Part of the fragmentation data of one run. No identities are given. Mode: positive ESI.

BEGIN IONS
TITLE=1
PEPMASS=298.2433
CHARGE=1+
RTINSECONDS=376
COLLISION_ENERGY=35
66.009 12
80.948 11
149.971 13
149.987 16
149.996 12
150.004 14
150.013 15
298.245 100
END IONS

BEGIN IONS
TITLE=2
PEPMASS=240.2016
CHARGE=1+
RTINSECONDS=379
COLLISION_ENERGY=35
78.772 53
84.144 47
104.463 51
112.131 53
114.367 52
124.379 53
149.432 59
173.537 83
182.446 52
205.297 56
224.785 50
240.202 100
END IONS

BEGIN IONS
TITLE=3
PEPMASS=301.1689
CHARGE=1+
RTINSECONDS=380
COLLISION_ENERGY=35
84.927 27
84.960 96
116.949 27
118.937 28
198.949 29
202.807 27
244.936 31
301.170 100
END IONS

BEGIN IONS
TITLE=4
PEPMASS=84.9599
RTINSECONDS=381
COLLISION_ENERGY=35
52.196 94
55.920 100
59.301 92
69.501 99
END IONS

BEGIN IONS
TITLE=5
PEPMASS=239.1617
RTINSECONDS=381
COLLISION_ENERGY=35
81.906 28
87.093 35
103.991 30
129.868 29
177.843 35
239.163 100
END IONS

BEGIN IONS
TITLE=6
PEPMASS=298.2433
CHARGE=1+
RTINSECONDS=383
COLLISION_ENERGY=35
50.002 10
58.076 10
63.976 11
72.915 10
118.919 11
150.079 11
196.196 11
266.810 10
268.001 12
281.053 12
284.263 12
298.244 100
END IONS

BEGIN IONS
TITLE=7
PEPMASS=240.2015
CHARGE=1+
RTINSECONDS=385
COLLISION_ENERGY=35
67.003 53
70.059 51
99.993 50
144.983 54
197.821 55
240.203 100
END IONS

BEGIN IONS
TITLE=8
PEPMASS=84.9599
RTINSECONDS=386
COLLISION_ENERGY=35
52.565 81
54.076 96
58.305 97
58.846 88
64.999 98
65.647 82
75.221 100
END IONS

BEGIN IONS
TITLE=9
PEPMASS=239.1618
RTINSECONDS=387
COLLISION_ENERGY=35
145.965 21
203.182 20
211.040 22
239.163 100
END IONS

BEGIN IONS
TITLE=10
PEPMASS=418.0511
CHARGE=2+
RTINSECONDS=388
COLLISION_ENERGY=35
95.049 5
114.038 7
124.076 6
136.062 100
137.065 5
159.059 6
175.054 5
285.129 7
318.897 13
387.540 8
396.546 9
396.907 7
451.997 5
531.963 12
END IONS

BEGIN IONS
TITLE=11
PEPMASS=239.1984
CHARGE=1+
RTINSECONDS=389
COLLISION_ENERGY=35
135.966 10
239.199 100
END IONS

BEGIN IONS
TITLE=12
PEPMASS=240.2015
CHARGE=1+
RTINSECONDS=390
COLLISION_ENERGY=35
50.042 76
50.044 68
104.892 84
133.123 80
240.202 100
END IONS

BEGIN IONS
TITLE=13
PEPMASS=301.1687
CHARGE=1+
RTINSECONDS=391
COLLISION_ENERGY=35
52.077 26
56.965 29
68.934 26
81.092 31
84.960 100
86.097 29
149.975 31
149.984 45
150.001 39
220.197 30
301.170 67
END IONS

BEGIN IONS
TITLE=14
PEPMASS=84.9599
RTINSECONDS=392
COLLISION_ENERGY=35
52.017 80
56.641 100
62.424 82
67.212 99
72.611 83
END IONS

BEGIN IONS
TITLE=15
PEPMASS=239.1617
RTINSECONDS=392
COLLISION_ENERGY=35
82.932 25
91.058 28
95.086 24
98.863 21
151.094 27
164.190 24
168.872 23
224.930 23
239.163 100
END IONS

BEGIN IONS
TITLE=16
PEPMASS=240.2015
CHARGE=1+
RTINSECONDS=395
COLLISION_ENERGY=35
54.397 100
58.252 71
65.175 73
66.622 95
72.499 77
105.311 85
133.575 73
139.784 90
193.547 74
END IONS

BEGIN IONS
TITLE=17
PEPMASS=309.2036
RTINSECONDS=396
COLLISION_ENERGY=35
67.021 12
108.117 15
115.896 12
128.980 12
213.078 13
241.881 13
309.205 100
END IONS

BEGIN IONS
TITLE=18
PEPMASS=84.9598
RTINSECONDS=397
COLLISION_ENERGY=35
56.776 91
78.702 97
78.890 100
END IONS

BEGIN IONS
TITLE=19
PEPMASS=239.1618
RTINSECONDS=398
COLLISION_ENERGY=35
52.921 23
57.070 30
73.047 30
233.765 27
239.163 100
END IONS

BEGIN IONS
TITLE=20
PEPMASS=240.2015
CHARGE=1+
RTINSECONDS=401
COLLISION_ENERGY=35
105.140 58
162.798 68
229.213 67
240.202 100
END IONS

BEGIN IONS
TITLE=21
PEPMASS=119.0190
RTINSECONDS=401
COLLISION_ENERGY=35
69.992 60
72.081 100
91.054 69
99.138 69
104.942 62
END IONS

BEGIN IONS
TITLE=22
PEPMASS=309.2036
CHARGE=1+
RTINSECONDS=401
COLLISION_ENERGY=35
53.938 14
62.899 15
80.948 15
130.113 14
140.858 12
240.211 16
270.088 15
309.205 100
END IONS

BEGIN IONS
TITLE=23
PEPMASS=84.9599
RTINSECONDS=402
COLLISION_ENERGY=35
55.863 83
67.317 81
70.350 88
70.549 100
71.110 78
73.045 98
83.021 91
END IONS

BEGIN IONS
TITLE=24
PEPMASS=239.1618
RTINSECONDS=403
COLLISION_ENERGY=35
63.902 27
73.047 42
74.897 29
80.948 26
182.783 29
239.163 100
END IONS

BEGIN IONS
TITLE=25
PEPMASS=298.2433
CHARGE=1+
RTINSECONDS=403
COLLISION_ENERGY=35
63.925 10
106.999 9
155.196 9
241.302 10
255.725 11
296.179 9
298.244 100
END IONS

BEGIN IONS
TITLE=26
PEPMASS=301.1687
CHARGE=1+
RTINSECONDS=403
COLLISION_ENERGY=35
56.965 39
57.070 36
76.028 35
84.960 100
116.038 32
119.031 38
149.963 34
149.980 38
149.988 45
203.062 36
214.895 35
286.956 37
295.960 36
301.170 43
END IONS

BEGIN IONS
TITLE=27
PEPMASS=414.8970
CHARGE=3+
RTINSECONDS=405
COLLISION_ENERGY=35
70.066 59
84.081 34
86.097 80
104.053 85
116.071 79
129.103 33
172.116 45
203.103 28
217.138 88
231.098 32
499.781 100
500.283 61
556.323 55
556.826 30
END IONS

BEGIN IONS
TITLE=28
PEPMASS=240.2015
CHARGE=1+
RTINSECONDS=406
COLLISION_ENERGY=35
50.012 47
117.012 38
123.925 44
240.202 100
END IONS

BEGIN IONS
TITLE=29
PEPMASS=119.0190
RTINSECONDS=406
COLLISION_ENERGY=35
52.548 77
56.911 85
56.959 95
75.722 90
79.298 88
90.556 100
93.542 82
98.299 84
99.560 96
103.764 93
109.404 86
END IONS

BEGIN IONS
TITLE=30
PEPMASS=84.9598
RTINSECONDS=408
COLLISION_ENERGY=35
56.200 92
56.743 88
60.853 80
63.558 95
67.930 100
78.953 99
END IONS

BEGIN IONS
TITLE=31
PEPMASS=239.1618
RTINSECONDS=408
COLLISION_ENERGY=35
67.074 24
91.940 28
101.043 26
187.020 28
218.263 30
225.042 29
239.162 100
END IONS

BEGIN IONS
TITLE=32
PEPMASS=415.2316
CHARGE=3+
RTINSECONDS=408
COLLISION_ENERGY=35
70.066 60
84.081 26
86.097 60
104.053 71
116.071 100
129.103 44
172.116 56
203.103 27
217.138 77
231.098 24
499.782 75
500.282 51
556.325 34
556.825 35
END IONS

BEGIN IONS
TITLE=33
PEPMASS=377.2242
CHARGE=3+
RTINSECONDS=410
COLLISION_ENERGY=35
69.070 9
70.066 35
86.097 100
129.103 16
199.181 11
363.199 9
394.737 41
395.239 21
452.250 15
452.753 16
462.269 13
508.793 24
509.292 17
590.362 12
END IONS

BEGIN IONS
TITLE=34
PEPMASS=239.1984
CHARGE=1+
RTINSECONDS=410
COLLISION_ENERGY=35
54.898 10
149.177 11
195.149 11
217.022 9
239.199 100
END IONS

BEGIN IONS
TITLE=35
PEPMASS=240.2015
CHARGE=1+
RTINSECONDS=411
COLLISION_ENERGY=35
53.058 48
54.001 46
94.923 46
105.993 47
116.888 52
201.760 52
218.142 52
240.203 100
END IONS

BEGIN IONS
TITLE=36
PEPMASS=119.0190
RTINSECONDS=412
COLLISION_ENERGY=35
53.987 88
105.004 100
111.039 97
112.880 88
END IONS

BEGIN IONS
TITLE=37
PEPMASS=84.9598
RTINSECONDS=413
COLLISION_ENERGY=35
50.956 100
62.156 81
80.435 93
81.329 92
END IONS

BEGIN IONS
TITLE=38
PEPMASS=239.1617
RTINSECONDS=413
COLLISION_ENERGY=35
54.027 24
59.955 24
65.000 23
69.038 21
70.058 24
73.047 34
79.064 22
116.843 23
196.105 25
239.162 100
END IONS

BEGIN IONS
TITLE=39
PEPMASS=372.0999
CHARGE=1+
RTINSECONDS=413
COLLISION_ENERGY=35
73.047 83
74.047 15
74.050 14
91.058 100
92.057 15
92.061 7
101.060 7
268.979 17
269.980 16
285.011 36
286.011 65
300.065 8
355.071 9
356.072 69
END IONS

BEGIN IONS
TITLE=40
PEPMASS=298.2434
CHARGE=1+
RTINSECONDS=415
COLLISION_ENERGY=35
51.848 7
54.805 7
61.641 7
80.462 7
82.067 8
91.884 9
114.425 9
173.535 29
218.363 9
238.592 9
265.544 10
298.245 100
END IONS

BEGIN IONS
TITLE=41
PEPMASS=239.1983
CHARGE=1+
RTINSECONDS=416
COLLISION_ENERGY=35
57.068 6
60.894 6
119.838 7
119.908 7
239.199 100
END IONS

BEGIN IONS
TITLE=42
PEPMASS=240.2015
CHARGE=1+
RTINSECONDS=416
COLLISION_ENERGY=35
50.070 57
95.120 75
187.078 67
217.808 63
240.202 100
END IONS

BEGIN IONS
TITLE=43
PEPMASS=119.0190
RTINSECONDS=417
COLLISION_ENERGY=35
59.932 70
63.984 81
72.081 100
85.079 88
111.873 79
END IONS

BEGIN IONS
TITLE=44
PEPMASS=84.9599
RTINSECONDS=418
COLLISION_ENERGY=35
51.568 100
56.290 89
56.534 86
69.839 97
78.095 84
83.138 95
END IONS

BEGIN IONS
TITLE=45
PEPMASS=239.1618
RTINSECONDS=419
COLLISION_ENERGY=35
54.050 22
63.972 24
64.974 26
70.934 22
73.047 30
119.942 25
126.019 38
187.860 26
239.162 100
END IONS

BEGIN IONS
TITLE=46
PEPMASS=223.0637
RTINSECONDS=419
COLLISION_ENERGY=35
56.992 25
73.044 30
149.024 65
209.012 100
223.065 35
END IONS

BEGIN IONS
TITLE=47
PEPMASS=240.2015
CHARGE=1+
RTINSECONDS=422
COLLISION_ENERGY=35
51.953 18
97.938 18
127.013 100
181.060 24
231.943 23
240.202 36
END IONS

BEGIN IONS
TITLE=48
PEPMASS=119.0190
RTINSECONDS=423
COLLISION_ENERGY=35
51.898 81
54.018 90
63.945 91
73.064 77
87.081 100
END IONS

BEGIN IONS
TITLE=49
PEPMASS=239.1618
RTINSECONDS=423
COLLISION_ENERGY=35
52.997 20
54.960 22
57.070 25
86.901 22
138.955 21
157.093 23
172.146 23
177.180 22
181.864 23
187.874 22
230.089 22
239.163 100
END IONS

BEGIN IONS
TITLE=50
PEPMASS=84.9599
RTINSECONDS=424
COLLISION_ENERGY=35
52.717 85
54.040 96
58.732 100
61.330 83
73.087 91
76.492 91
76.502 88
END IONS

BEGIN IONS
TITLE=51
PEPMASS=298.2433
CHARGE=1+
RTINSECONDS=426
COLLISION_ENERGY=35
76.918 9
93.006 8
183.118 8
217.896 8
283.946 9
298.245 100
END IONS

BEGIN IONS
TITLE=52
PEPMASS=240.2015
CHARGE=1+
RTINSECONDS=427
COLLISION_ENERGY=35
62.894 36
89.081 45
171.080 43
172.067 39
240.203 100
END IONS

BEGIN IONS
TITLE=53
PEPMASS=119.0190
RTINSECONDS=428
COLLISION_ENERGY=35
55.010 81
79.098 91
91.055 100
101.941 81
END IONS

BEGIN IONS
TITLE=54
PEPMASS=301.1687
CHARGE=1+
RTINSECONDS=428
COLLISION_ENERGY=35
56.965 49
84.112 38
84.960 100
134.179 35
149.980 44
149.997 64
150.006 55
196.861 41
301.171 71
END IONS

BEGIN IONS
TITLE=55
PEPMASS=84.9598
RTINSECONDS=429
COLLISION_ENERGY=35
51.921 78
52.648 88
54.714 91
55.126 80
56.228 100
68.245 82
71.692 78
72.072 82
72.893 85
END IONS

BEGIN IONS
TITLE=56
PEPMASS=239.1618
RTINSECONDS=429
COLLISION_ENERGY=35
57.070 26
63.908 23
67.055 22
95.086 21
239.163 100
END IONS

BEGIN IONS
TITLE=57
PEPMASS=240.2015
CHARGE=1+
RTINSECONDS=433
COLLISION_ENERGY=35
50.949 49
84.067 46
116.899 58
140.033 50
240.203 100
END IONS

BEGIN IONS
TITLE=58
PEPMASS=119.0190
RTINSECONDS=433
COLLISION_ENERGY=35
68.898 56
69.070 69
72.081 70
73.087 62
91.055 100
END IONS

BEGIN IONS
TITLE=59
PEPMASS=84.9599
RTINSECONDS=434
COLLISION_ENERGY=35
56.028 71
70.076 86
83.200 100
END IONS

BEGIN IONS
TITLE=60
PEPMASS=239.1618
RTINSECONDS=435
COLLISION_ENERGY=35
106.112 30
127.124 29
188.214 26
195.788 34
236.136 28
239.162 100
END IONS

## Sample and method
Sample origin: Vibrio cholerae
Acquired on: Thermo Fusion Orbitrap
Material: bacterial cells
Strain: N16961 background
Method: rp pos
Sample: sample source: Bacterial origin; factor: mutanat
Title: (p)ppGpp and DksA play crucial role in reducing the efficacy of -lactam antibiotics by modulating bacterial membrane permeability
